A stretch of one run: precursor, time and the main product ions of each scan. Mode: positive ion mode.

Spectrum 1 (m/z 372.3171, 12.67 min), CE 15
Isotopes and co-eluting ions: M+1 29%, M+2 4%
DOMINANT: 134.0893 167.8645 192.1615 217.0741 223.0272 255.2320 264.3080 320.2848 323.3748 372.3148

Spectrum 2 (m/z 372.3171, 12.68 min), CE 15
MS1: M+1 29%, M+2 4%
DOMINANT: 113.0991 144.0971 252.8352 253.9879 313.2362 372.3121
MAJOR: 181.0026 282.0466 292.2587 372.3183

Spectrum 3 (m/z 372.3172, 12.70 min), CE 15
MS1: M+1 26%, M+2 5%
DOMINANT: 85.0213 179.0301 369.6921 372.3154
MAJOR: 122.9701 173.8473 194.1140 209.0440 230.9967 266.9904

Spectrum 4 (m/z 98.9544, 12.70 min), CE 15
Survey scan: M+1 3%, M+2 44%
DOMINANT: 59.2181 79.3381
MAJOR: 91.2334

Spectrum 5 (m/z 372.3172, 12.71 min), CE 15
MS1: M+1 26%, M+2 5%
DOMINANT: 372.3140
MAJOR: 85.0210 111.0355 120.0379 121.0946 125.9657 135.0961 201.8611 283.2679 313.2390

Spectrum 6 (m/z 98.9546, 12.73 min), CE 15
DOMINANT: 53.8909 58.9602 83.6584 92.4578 92.8154

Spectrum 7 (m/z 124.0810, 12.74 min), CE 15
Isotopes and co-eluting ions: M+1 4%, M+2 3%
DOMINANT: 110.0723
MAJOR: 110.0634 111.0839 124.0808

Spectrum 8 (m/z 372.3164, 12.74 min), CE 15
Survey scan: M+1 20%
DOMINANT: 372.3113
MAJOR: 144.0944 163.9800 188.0970 221.0411 250.8598 252.0347 255.2318 279.1725 284.2697

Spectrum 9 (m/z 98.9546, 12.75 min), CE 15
DOMINANT: 95.7983

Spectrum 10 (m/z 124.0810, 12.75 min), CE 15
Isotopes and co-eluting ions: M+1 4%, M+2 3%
DOMINANT: 123.0900 124.0833

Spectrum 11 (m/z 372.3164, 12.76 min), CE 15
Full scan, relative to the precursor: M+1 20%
DOMINANT: 85.0204 354.3722 372.3132
MAJOR: 79.0466 93.0395 109.0952 124.0808 144.0979 246.8320 346.1884

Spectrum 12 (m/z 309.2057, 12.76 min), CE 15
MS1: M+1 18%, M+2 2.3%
DOMINANT: 66.0231 70.9731 89.9468 151.0831 200.1297 230.0756 240.8256 241.2022 252.2949 275.8042

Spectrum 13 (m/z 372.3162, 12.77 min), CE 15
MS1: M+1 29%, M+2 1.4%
DOMINANT: 372.3145
MAJOR: 85.0213
MINOR: 62.0429 179.0290 190.9799 236.8217 237.0721 295.0770 311.2948 330.9309

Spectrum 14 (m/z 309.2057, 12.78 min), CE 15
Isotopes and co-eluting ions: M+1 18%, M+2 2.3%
DOMINANT: 309.2072
MAJOR: 91.0446 97.0945 169.0725 180.9635 192.9043 199.1404 206.1005 281.0493 284.9177

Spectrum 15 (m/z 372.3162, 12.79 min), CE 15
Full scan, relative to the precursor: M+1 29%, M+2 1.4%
DOMINANT: 85.0222 372.3187
MAJOR: 119.0803 155.8804 169.9980 221.0116 335.1638 357.0588
MINOR: 94.0348 133.0804

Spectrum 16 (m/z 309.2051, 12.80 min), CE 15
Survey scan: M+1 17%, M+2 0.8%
DOMINANT: 56.0801 81.0450 110.8769 144.9208 160.1091 165.9198 202.0735 295.8849
MAJOR: 165.8431 262.2900

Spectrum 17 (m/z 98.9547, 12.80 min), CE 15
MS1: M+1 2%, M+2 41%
DOMINANT: 95.4677

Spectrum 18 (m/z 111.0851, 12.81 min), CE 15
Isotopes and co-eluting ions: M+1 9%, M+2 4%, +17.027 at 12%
DOMINANT: 98.9550 111.0837
MAJOR: 57.9270 97.9491 100.9487

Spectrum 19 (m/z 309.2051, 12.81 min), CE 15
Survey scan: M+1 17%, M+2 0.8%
DOMINANT: 189.1238 295.1990
MAJOR: 80.0447 119.0821 174.0616 179.0788 223.1451 227.0128 266.1271 293.1928

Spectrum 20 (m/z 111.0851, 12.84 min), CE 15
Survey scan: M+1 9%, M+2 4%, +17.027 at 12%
DOMINANT: 72.0746 77.0315 95.9469 98.9572

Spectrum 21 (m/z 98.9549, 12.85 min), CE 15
DOMINANT: 82.0967 88.9277 90.0679
MAJOR: 52.9801 77.0860 80.8996 84.0888 87.0713 87.9985 89.8970

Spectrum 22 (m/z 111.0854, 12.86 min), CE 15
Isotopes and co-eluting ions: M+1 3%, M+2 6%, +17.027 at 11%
DOMINANT: 93.0387 111.0858
MAJOR: 70.0570 72.9589 98.9555

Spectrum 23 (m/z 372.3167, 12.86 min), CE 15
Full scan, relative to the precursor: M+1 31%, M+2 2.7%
DOMINANT: 85.0210 372.3165
MAJOR: 86.0222 129.0751 180.0309 189.9859 198.0968 235.0640 270.1050 335.1296

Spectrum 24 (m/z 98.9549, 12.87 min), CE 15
DOMINANT: 98.0559 98.2464

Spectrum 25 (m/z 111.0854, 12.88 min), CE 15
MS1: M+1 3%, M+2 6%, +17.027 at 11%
DOMINANT: 70.0571 98.9532 111.0835
MAJOR: 96.0582 97.0677 99.9362 99.9425

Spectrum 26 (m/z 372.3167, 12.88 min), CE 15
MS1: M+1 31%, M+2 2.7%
DOMINANT: 313.2363 372.3141
MAJOR: 138.8687 207.8931 211.9667 231.1462 231.1775 283.2633 290.7988 354.2284

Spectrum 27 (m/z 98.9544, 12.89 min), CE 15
DOMINANT: 57.0823 64.0006 67.9307 71.9830
MAJOR: 79.9892 81.1141 82.0723 83.0490 86.8744 91.9079

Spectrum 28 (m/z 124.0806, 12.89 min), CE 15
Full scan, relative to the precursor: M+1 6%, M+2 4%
DOMINANT: 82.0579
MAJOR: 86.0508 109.0317 111.0716

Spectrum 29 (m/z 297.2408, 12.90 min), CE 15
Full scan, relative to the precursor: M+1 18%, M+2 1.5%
DOMINANT: 208.1111 284.1181 297.2404
MAJOR: 93.0635 120.0505 125.9449 172.1165 217.1055 234.7625 282.2209

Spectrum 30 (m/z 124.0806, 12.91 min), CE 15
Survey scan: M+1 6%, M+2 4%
DOMINANT: 124.0809
MAJOR: 108.0728 121.0673

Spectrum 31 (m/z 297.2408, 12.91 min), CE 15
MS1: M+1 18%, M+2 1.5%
DOMINANT: 297.2433
MAJOR: 137.1258 138.1216 142.0788 158.0963 212.1113 235.0531 241.1510 250.0470 281.0689

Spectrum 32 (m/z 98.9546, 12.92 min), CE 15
DOMINANT: 60.9020 63.0199 77.9044 83.9978 94.8671 95.8992
MAJOR: 59.9184 90.0879 92.9021 93.0514

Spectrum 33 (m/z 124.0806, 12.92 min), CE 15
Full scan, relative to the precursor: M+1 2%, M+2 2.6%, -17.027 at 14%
DOMINANT: 109.9714 111.0838 118.1614 124.0833
MAJOR: 55.0086 97.0711 124.0786

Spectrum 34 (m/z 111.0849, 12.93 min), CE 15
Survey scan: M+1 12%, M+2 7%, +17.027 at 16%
DOMINANT: 97.9454 98.9502 111.0836
MAJOR: 98.9547

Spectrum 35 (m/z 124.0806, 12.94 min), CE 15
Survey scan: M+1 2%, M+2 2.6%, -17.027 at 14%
DOMINANT: 124.0697 124.0827

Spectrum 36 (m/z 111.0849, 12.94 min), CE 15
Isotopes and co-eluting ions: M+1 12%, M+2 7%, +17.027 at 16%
DOMINANT: 70.0599 72.9319 74.9295 81.9326 95.9448 103.9433 111.0836

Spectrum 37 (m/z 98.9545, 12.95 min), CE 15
DOMINANT: 68.9878 75.0103 91.9373
MAJOR: 69.8790 71.9042 72.0460 76.9964 88.8700 93.9667 95.0774

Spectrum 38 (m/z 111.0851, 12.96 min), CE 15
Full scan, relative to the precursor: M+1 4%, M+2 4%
DOMINANT: 85.9256
MAJOR: 95.9475 111.0840 111.0880

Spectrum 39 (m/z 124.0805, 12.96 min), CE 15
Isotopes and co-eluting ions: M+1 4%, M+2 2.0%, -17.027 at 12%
DOMINANT: 70.0580 77.0677 82.0572 97.0662 108.0476 124.0824
MAJOR: 122.0176

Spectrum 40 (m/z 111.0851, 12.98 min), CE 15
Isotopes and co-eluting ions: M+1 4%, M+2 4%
DOMINANT: 70.0571 111.0835 111.0878
MAJOR: 81.9277 86.9334

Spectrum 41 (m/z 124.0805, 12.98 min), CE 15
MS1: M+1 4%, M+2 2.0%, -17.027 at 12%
DOMINANT: 77.0329 94.0456 124.0803
MAJOR: 111.0877

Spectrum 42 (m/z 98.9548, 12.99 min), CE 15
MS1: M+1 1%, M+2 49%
DOMINANT: 52.9126 54.9252 65.0463 67.8944 80.0175 84.0368 88.9956 90.1219
MAJOR: 62.9463 86.9559

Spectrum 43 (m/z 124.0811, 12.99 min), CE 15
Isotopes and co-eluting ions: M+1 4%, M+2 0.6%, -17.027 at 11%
DOMINANT: 107.0525 124.0778

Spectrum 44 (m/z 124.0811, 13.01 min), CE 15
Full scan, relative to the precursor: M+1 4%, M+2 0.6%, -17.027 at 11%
DOMINANT: 85.5397

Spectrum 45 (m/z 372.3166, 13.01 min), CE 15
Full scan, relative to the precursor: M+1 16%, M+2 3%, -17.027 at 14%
DOMINANT: 372.3180
MAJOR: 85.0219 179.0284 179.8987 181.0148 221.0809 247.0666 291.1045 295.0793 331.1880

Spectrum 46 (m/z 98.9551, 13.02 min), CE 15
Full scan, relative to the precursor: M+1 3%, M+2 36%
DOMINANT: 52.0042 64.0852 70.9833 71.9650 78.0246 83.0743 83.9736 86.9130 88.9952
MAJOR: 66.9679

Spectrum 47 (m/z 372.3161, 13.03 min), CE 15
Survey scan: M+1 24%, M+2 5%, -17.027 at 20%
DOMINANT: 85.0206 144.0970
MAJOR: 81.0639 111.0351 161.0772 188.0654 188.1120 214.0167 236.0637 356.0543

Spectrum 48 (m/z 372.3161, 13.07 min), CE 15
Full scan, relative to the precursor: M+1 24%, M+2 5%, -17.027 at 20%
DOMINANT: 372.3145
MAJOR: 85.0203 89.0521 217.1423 217.8297 219.0793 246.9288 300.7637 313.2440 314.2344

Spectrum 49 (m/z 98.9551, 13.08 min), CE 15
DOMINANT: 94.6410

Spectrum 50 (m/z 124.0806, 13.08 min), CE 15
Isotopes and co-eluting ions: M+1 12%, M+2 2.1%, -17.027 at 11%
DOMINANT: 77.9574 81.0374 115.0073 124.0829

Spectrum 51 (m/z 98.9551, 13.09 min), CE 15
DOMINANT: 60.2986 76.6837

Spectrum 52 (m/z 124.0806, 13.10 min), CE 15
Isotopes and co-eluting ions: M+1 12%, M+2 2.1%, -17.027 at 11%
DOMINANT: 79.0920 83.0521 124.0815
MAJOR: 79.0039 97.0681 107.0547 111.0835

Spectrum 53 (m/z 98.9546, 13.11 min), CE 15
DOMINANT: 54.9824 55.9882 72.0108 92.9018
MAJOR: 50.9135 52.0572 53.9921 55.0599 87.9634 96.0275

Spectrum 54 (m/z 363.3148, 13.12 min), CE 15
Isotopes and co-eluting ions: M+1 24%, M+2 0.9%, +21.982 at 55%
DOMINANT: 133.0820 187.1098 209.0593 220.0903 268.1561 321.2126
MAJOR: 81.0401 179.0465 209.2567 245.9200

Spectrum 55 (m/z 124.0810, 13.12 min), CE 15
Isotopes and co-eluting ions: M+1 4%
DOMINANT: 108.0722 111.0858 124.0784
MAJOR: 90.9810 96.0591

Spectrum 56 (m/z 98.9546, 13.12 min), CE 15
DOMINANT: 93.4873

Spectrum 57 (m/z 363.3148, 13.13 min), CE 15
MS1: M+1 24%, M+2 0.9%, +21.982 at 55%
DOMINANT: 177.1186 201.8707 250.0564 252.0624 293.8654 311.2632 349.1413
MAJOR: 184.8486 195.8764 338.2143

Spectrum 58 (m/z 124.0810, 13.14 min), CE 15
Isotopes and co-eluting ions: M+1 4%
DOMINANT: 124.0823
MAJOR: 82.0340

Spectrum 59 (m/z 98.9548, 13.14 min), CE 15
DOMINANT: 50.9693
MAJOR: 59.9889 64.0051 70.9702 71.0097 71.0366 74.9068 81.0830 82.0568 90.0089

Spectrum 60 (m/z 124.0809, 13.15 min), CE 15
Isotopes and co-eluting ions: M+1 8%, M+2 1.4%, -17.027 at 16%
DOMINANT: 59.0613
MAJOR: 70.0596 84.0737 85.0697

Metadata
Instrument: Waters SYNAPT G2-S
